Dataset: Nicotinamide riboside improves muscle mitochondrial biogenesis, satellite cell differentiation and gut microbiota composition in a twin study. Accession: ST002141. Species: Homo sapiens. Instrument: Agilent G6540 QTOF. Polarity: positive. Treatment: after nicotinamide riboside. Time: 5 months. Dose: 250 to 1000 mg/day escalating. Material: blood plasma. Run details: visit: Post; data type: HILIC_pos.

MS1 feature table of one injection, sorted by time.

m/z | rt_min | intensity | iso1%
172.097 | 0.93 | 6.5e2 | -
831.630 | 0.93 | 6.5e2 | -
747.566 | 0.93 | 5.6e2 | -
286.145 | 0.93 | 5.0e2 | -
346.133 | 0.93 | 4.9e2 | -
245.195 | 0.93 | 4.0e2 | -
833.647 | 0.94 | 1.4e3 | -
466.247 | 0.94 | 1.3e3 | 75
266.222 | 0.94 | 1.2e3 | -
177.066 | 0.94 | 9.8e2 | -
391.343 | 0.94 | 8.8e2 | -
59.060 | 0.94 | 7.0e2 | -
262.253 | 0.94 | 6.3e2 | -
454.372 | 0.94 | 6.3e2 | -
791.595 | 0.94 | 5.3e2 | -
169.034 | 0.94 | 4.8e2 | -
137.071 | 0.94 | 4.8e2 | -
572.453 | 0.94 | 4.1e2 | -
779.604 | 0.95 | 1.4e3 | -
229.142 | 0.95 | 1.1e3 | -
122.081 | 0.95 | 8.7e2 | -
825.684 | 0.95 | 8.3e2 | 52
364.142 | 0.95 | 6.6e2 | -
347.314 | 0.95 | 6.2e2 | -
171.149 | 0.95 | 5.2e2 | -
156.112 | 0.95 | 5.1e2 | -
251.127 | 0.95 | 5.0e2 | -
789.666 | 0.95 | 4.7e2 | -
308.295 | 0.96 | 1.8e3 | -
771.635 | 0.96 | 1.6e3 | 67
490.228 | 0.96 | 1.6e3 | -
664.457 | 0.96 | 1.4e3 | -
801.669 | 0.96 | 1.1e3 | -
133.076 | 0.96 | 9.7e2 | -
337.143 | 0.96 | 9.0e2 | -
257.223 | 0.96 | 7.9e2 | -
378.327 | 0.96 | 7.8e2 | -
313.216 | 0.96 | 5.2e2 | -
280.238 | 0.96 | 5.1e2 | -
199.179 | 0.96 | 4.7e2 | -
708.496 | 0.96 | 4.2e2 | -
484.400 | 0.96 | 3.9e2 | -
342.686 | 0.97 | 1.9e3 | -
412.306 | 0.97 | 1.9e3 | 33
743.603 | 0.97 | 1.8e3 | -
753.587 | 0.97 | 1.4e3 | -
227.170 | 0.97 | 1.1e3 | -
451.164 | 0.97 | 1.0e3 | -
145.984 | 0.97 | 9.9e2 | -
203.064 | 0.97 | 7.7e2 | -
157.134 | 0.97 | 6.8e2 | -
111.091 | 0.97 | 6.1e2 | -
774.652 | 0.97 | 4.9e2 | -
319.282 | 0.97 | 4.9e2 | -
159.157 | 0.97 | 3.9e2 | -
428.336 | 0.98 | 1.3e3 | -
745.616 | 0.98 | 1.3e3 | 59
741.585 | 0.98 | 5.6e2 | -
272.234 | 0.98 | 4.9e2 | -
585.475 | 0.98 | 4.2e2 | -
241.094 | 0.99 | 1.2e3 | -
333.300 | 0.99 | 9.7e2 | -
282.280 | 0.99 | 9.1e2 | -
713.559 | 0.99 | 6.3e2 | -
566.572 | 0.99 | 3.8e2 | -
751.572 | 1.00 | 2.1e3 | 44
331.238 | 1.00 | 1.3e3 | -
116.071 | 1.00 | 1.2e3 | -
410.290 | 1.00 | 1.0e3 | -
243.134 | 1.00 | 8.6e2 | -
195.148 | 1.00 | 7.4e2 | -
769.579 | 1.00 | 6.6e2 | -
210.162 | 1.00 | 6.4e2 | -
739.571 | 1.00 | 5.9e2 | -
234.222 | 1.00 | 5.8e2 | -
754.587 | 1.00 | 5.5e2 | -
240.231 | 1.01 | 1.6e3 | -
288.290 | 1.01 | 1.5e3 | 32
243.287 | 1.01 | 1.2e3 | -
767.552 | 1.01 | 9.4e2 | -
828.438 | 1.01 | 6.8e2 | -
89.060 | 1.01 | 6.0e2 | -
90.935 | 1.01 | 4.2e2 | -
741.530 | 1.02 | 2.1e3 | -
245.097 | 1.02 | 1.1e3 | -
100.111 | 1.02 | 9.2e2 | -
124.999 | 1.02 | 8.8e2 | -
308.186 | 1.02 | 6.9e2 | -
498.400 | 1.02 | 5.5e2 | -
743.534 | 1.02 | 5.1e2 | -
590.455 | 1.02 | 5.0e2 | -
802.491 | 1.02 | 4.7e2 | 69
830.435 | 1.02 | 4.3e2 | -
396.356 | 1.02 | 4.2e2 | -
374.287 | 1.02 | 4.1e2 | -
723.541 | 1.03 | 1.7e3 | 66
1432.154 | 1.03 | 1.1e3 | 86
1430.142 | 1.03 | 9.2e2 | 66
1461.141 | 1.03 | 6.7e2 | -
196.144 | 1.03 | 6.0e2 | -
